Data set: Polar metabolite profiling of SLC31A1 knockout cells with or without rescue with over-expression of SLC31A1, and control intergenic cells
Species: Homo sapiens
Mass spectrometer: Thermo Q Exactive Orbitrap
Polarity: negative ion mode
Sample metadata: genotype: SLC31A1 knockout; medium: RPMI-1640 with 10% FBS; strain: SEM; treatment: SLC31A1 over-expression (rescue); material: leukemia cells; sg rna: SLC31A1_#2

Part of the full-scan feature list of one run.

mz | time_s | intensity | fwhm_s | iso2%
94.981 | 737 | 2.9e7 | 13 | -
173.009 | 737 | 9.8e6 | 13 | -
492.933 | 737 | 5.1e6 | 10 | 10
191.020 | 740 | 1.2e8 | 18 | 1
294.993 | 740 | 1.4e7 | 17 | 3
111.009 | 740 | 9.6e6 | 18 | -
372.971 | 742 | 1.5e7 | 16 | 2
94.981 | 745 | 3.1e7 | 5 | -
481.978 | 745 | 8.1e6 | 11 | 3
123.999 | 752 | 7.0e6 | 19 | -
94.981 | 757 | 3.6e7 | 21 | -
194.906 | 761 | 1.3e7 | 28 | -
272.883 | 761 | 7.3e6 | 26 | -
123.999 | 765 | 1.1e7 | 24 | -
116.983 | 765 | 4.4e6 | 5 | -
153.997 | 766 | 1.2e8 | 45 | 5
94.981 | 766 | 3.5e7 | 6 | -
106.996 | 766 | 1.8e7 | 44 | -
297.912 | 766 | 7.1e6 | 39 | 6
197.987 | 768 | 1.5e8 | 47 | 5
154.966 | 770 | 7.2e6 | 13 | -
155.993 | 771 | 5.3e6 | 11 | -
94.981 | 779 | 3.4e7 | 8 | -
521.984 | 784 | 6.7e6 | 13 | 4
116.983 | 789 | 3.8e7 | 24 | -
94.981 | 796 | 3.1e7 | 7 | -
94.981 | 799 | 3.4e7 | 11 | -
94.981 | 810 | 3.8e7 | 15 | -
347.026 | 814 | 6.1e6 | 16 | 3
240.051 | 823 | 7.0e6 | 11 | 1
419.988 | 823 | 6.9e6 | 10 | 5
320.062 | 824 | 7.8e7 | 12 | 2
302.052 | 824 | 4.1e7 | 12 | 2
94.981 | 828 | 3.8e7 | 15 | -
153.997 | 828 | 1.1e7 | 44 | -
94.981 | 839 | 3.6e7 | 13 | -
173.104 | 849 | 1.2e7 | 21 | -
94.981 | 856 | 3.8e7 | 10 | -
116.929 | 856 | 4.7e6 | 112 | -
94.981 | 873 | 3.8e7 | 11 | -
